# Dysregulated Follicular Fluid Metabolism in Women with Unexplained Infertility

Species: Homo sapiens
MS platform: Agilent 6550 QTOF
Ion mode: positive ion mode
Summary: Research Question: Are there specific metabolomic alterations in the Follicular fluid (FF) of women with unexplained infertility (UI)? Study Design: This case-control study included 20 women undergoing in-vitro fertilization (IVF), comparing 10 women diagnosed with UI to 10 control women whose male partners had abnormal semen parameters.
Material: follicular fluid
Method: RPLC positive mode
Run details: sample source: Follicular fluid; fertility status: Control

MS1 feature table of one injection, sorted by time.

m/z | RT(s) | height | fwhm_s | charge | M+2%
144.0454 | 142 | 5.3e2 | 21 | - | -
315.1434 | 142 | 5.2e2 | 34 | - | -
240.1223 | 142 | 4.7e2 | 21 | - | -
214.9708 | 142 | 4.7e2 | 54 | - | -
178.0334 | 142 | 4.1e2 | 37 | - | -
290.1585 | 145 | 1.5e4 | 16 | 1 | -
217.1532 | 145 | 4.0e3 | 16 | - | -
147.0760 | 145 | 2.7e3 | 35 | - | -
191.0135 | 145 | 2.3e3 | 283 | - | -
115.0321 | 145 | 1.8e3 | 19 | - | -
124.0838 | 145 | 1.5e3 | 27 | - | -
282.1198 | 145 | 1.5e3 | 21 | - | -
150.1115 | 145 | 1.4e3 | 39 | - | -
171.0627 | 145 | 1.2e3 | 26 | - | -
207.1095 | 145 | 1.1e3 | 28 | - | -
170.1171 | 145 | 9.8e2 | 31 | - | -
227.1312 | 145 | 9.6e2 | 19 | - | -
125.0691 | 145 | 8.6e2 | 50 | - | -
206.0810 | 145 | 8.5e2 | 27 | - | -
206.1370 | 145 | 7.6e2 | 22 | - | -
104.0699 | 145 | 7.4e2 | 30 | - | -
268.1520 | 145 | 7.1e2 | 36 | - | -
269.1381 | 145 | 6.6e2 | 25 | - | -
251.1033 | 145 | 6.2e2 | 24 | - | -
285.1293 | 145 | 6.2e2 | 23 | - | -
238.1067 | 145 | 6.1e2 | 21 | - | -
299.1494 | 145 | 5.6e2 | 18 | - | -
216.1579 | 145 | 5.3e2 | 29 | - | -
172.1323 | 145 | 5.1e2 | 28 | - | -
207.0733 | 145 | 5.1e2 | 22 | - | -
300.1567 | 145 | 5.0e2 | 17 | - | -
257.0615 | 145 | 4.9e2 | 27 | - | -
413.2626 | 145 | 4.3e2 | 29 | - | -
214.1450 | 145 | 3.9e2 | 14 | - | -
232.1151 | 145 | 3.7e2 | 21 | - | -
314.1581 | 145 | 3.5e2 | 25 | - | -
192.1582 | 147 | 8.6e3 | 21 | 1 | -
123.0037 | 147 | 2.3e3 | 18 | - | -
286.1278 | 147 | 1.3e3 | 14 | - | -
193.0867 | 147 | 1.1e3 | 30 | - | -
199.1422 | 147 | 8.9e2 | 36 | - | -
257.1492 | 147 | 6.6e2 | 21 | - | -
224.0914 | 147 | 5.6e2 | 26 | - | -
283.1169 | 147 | 5.5e2 | 16 | - | -
168.1040 | 147 | 4.6e2 | 14 | - | -
232.1523 | 147 | 4.0e2 | 25 | - | -
424.6767 | 147 | 3.8e2 | 26 | - | -
134.9687 | 151 | 2.2e3 | 282 | - | -
174.1476 | 151 | 2.0e3 | 25 | - | -
271.1672 | 151 | 1.9e3 | 35 | 1 | -
210.1122 | 151 | 1.0e3 | 35 | - | -
133.0652 | 151 | 9.9e2 | 60 | - | -
141.0527 | 151 | 8.8e2 | 24 | - | -
200.0927 | 151 | 8.1e2 | 30 | - | -
126.0928 | 151 | 7.9e2 | 57 | - | -
159.0774 | 151 | 7.7e2 | 25 | - | -
180.1006 | 151 | 7.6e2 | 56 | - | -
253.0116 | 151 | 7.4e2 | 17 | - | -
274.1633 | 151 | 6.9e2 | 21 | - | -
125.0162 | 151 | 6.2e2 | 18 | - | -
139.9868 | 151 | 4.2e2 | 40 | - | -
279.0819 | 151 | 2.9e2 | 21 | - | -
154.0489 | 154 | 1.6e4 | 18 | 1 | -
218.1738 | 154 | 7.1e3 | 18 | 1 | -
108.0441 | 154 | 4.7e3 | 18 | 1 | -
143.0808 | 154 | 4.4e3 | 16 | - | -
202.1422 | 154 | 3.6e3 | 14 | - | -
168.0646 | 154 | 2.3e3 | 21 | - | -
142.1216 | 154 | 1.9e3 | 25 | - | -
193.0846 | 154 | 1.4e3 | 23 | - | -
185.1251 | 154 | 1.1e3 | 30 | - | -
152.0528 | 154 | 1.0e3 | 30 | - | -
227.1276 | 154 | 9.8e2 | 16 | - | -
121.0399 | 154 | 9.4e2 | 18 | - | -
155.0693 | 154 | 8.3e2 | 21 | - | -
352.1630 | 154 | 7.9e2 | 74 | - | -
232.0834 | 154 | 7.3e2 | 12 | - | -
140.1066 | 154 | 7.0e2 | 21 | - | -
123.0431 | 154 | 6.2e2 | 33 | - | -
133.9276 | 154 | 6.0e2 | 59 | - | -
221.1156 | 154 | 5.4e2 | 24 | - | -
156.1374 | 154 | 4.9e2 | 24 | - | -
254.8220 | 154 | 4.4e2 | 40 | - | -
106.0647 | 154 | 4.4e2 | 27 | - | -
189.1226 | 156 | 1.4e4 | 18 | 1 | -
215.1014 | 156 | 1.2e4 | 28 | 1 | -
194.1164 | 156 | 6.8e3 | 59 | - | -
333.1126 | 156 | 4.5e3 | 20 | - | -
176.1266 | 156 | 4.3e3 | 16 | - | -
279.1323 | 156 | 3.6e3 | 12 | - | -
123.0796 | 156 | 3.5e3 | 36 | - | -
153.0890 | 156 | 3.5e3 | 32 | - | -
240.0779 | 156 | 3.4e3 | 16 | - | -
186.1109 | 156 | 3.3e3 | 16 | - | -
189.0761 | 156 | 2.8e3 | 30 | - | -
149.0690 | 156 | 2.6e3 | 18 | - | -
247.1134 | 156 | 2.5e3 | 23 | - | -
211.1027 | 156 | 2.4e3 | 12 | - | -
131.0673 | 156 | 2.0e3 | 35 | - | -
174.1119 | 156 | 1.9e3 | 30 | - | -
167.1056 | 156 | 1.8e3 | 32 | - | -
144.0649 | 156 | 1.7e3 | 38 | - | -
194.0803 | 156 | 1.7e3 | 18 | - | -
190.0315 | 156 | 1.6e3 | 21 | - | -
167.0730 | 156 | 1.5e3 | 27 | - | -
124.0400 | 156 | 1.5e3 | 36 | - | -
112.0772 | 156 | 1.4e3 | 49 | - | -
114.1267 | 156 | 1.4e3 | 18 | - | -
191.0870 | 156 | 1.4e3 | 49 | - | -
359.1185 | 156 | 1.3e3 | 17 | - | -
121.0639 | 156 | 1.3e3 | 28 | - | -
127.0745 | 156 | 1.3e3 | 49 | - | -
149.0952 | 156 | 1.2e3 | 32 | - | -
182.1167 | 156 | 1.2e3 | 25 | - | -
209.1165 | 156 | 1.0e3 | 43 | - | -
301.1163 | 156 | 1.0e3 | 27 | - | -
123.0542 | 156 | 9.9e2 | 37 | - | -
171.1121 | 156 | 7.3e2 | 30 | - | -
146.0265 | 156 | 6.6e2 | 36 | - | -
181.0125 | 156 | 6.5e2 | 24 | - | -
207.0792 | 156 | 6.1e2 | 52 | - | -
276.1783 | 156 | 5.7e2 | 21 | - | -
126.0542 | 156 | 5.7e2 | 16 | - | -
329.1565 | 156 | 5.6e2 | 33 | - | -
159.1155 | 156 | 5.5e2 | 40 | - | -
325.2896 | 156 | 5.5e2 | 30 | - | -
302.1567 | 156 | 5.3e2 | 25 | - | -
311.1459 | 156 | 5.3e2 | 25 | - | -
224.1269 | 156 | 4.9e2 | 25 | - | -
226.1437 | 156 | 4.3e2 | 28 | - | -
250.0942 | 156 | 3.9e2 | 18 | - | -
184.1316 | 156 | 3.9e2 | 27 | - | -
146.0796 | 159 | 4.6e3 | 13 | - | -
200.1270 | 159 | 4.1e3 | 17 | - | -
156.1006 | 159 | 3.2e3 | 17 | - | -
256.1140 | 159 | 2.8e3 | 17 | - | -
123.1161 | 159 | 2.2e3 | 20 | - | -
287.2423 | 159 | 2.2e3 | 17 | - | -
141.0654 | 159 | 1.7e3 | 13 | - | -
133.1329 | 159 | 1.6e3 | 16 | - | -
213.1209 | 159 | 1.6e3 | 12 | - | -
151.1104 | 159 | 1.5e3 | 32 | - | -
198.1124 | 159 | 1.4e3 | 25 | - | -
242.0750 | 159 | 1.3e3 | 16 | - | -
241.1527 | 159 | 1.2e3 | 17 | - | -
259.0774 | 159 | 1.1e3 | 23 | - | -
279.1897 | 159 | 1.1e3 | 12 | - | -
179.1053 | 159 | 1.1e3 | 35 | - | -
263.1366 | 159 | 9.2e2 | 41 | - | -
168.9800 | 159 | 8.5e2 | 25 | - | -
353.1036 | 159 | 8.3e2 | 34 | - | -
161.0960 | 159 | 6.9e2 | 31 | - | -
113.0234 | 159 | 6.8e2 | 65 | - | -
160.0524 | 159 | 6.7e2 | 35 | - | -
239.0507 | 159 | 6.0e2 | 55 | - | -
233.1494 | 159 | 5.8e2 | 12 | - | -
335.1219 | 159 | 4.9e2 | 12 | - | -
192.8441 | 159 | 4.7e2 | 44 | - | -
152.0154 | 163 | 5.0e2 | 35 | - | -
103.0388 | 167 | 4.6e2 | 39 | - | -
270.1524 | 167 | 4.2e2 | 19 | - | -
253.1265 | 170 | 1.4e3 | 19 | - | -
115.0384 | 170 | 7.9e2 | 31 | - | -
186.0667 | 170 | 7.5e2 | 41 | - | -
226.1038 | 170 | 7.3e2 | 24 | - | -
201.0720 | 174 | 1.3e4 | 25 | 1 | -
199.0005 | 174 | 1.6e3 | 200 | - | -
227.0761 | 174 | 6.1e2 | 75 | - | -
197.0289 | 174 | 4.7e2 | 27 | - | -
484.6313 | 174 | 3.7e2 | 38 | - | -
125.1052 | 178 | 1.3e3 | 31 | - | -
119.1051 | 178 | 1.3e3 | 44 | - | -
229.1007 | 178 | 1.2e3 | 30 | - | -
185.0408 | 178 | 7.7e2 | 28 | - | -
101.0953 | 178 | 7.5e2 | 92 | - | -
168.1019 | 178 | 5.6e2 | 25 | - | -
121.1006 | 181 | 7.8e3 | 17 | 1 | -
114.0655 | 181 | 5.0e3 | 15 | - | -
181.0959 | 181 | 4.4e3 | 15 | - | -
133.0851 | 181 | 4.1e3 | 17 | - | -
130.0490 | 181 | 3.4e3 | 19 | - | -
318.1895 | 181 | 3.1e3 | 17 | 1 | -
177.1113 | 181 | 2.2e3 | 17 | - | -
316.1738 | 181 | 1.7e3 | 24 | - | -
233.0776 | 181 | 1.6e3 | 28 | - | -
216.1580 | 181 | 1.5e3 | 15 | - | -
136.0608 | 181 | 1.4e3 | 11 | - | -
213.0882 | 181 | 1.2e3 | 15 | - | -
211.0944 | 181 | 1.1e3 | 27 | - | -
169.0370 | 181 | 7.7e2 | 44 | - | -
157.1215 | 181 | 6.6e2 | 23 | - | -
169.1318 | 181 | 6.5e2 | 24 | - | -
173.0769 | 181 | 5.5e2 | 20 | - | -
291.1401 | 181 | 5.1e2 | 13 | - | -
151.0372 | 181 | 4.4e2 | 16 | - | -
128.0697 | 184 | 3.5e3 | 25 | - | -
179.1167 | 184 | 2.0e3 | 20 | - | -
102.1271 | 184 | 1.6e3 | 109 | - | -
277.1239 | 184 | 1.2e3 | 21 | - | -
304.1735 | 184 | 1.1e3 | 21 | - | -
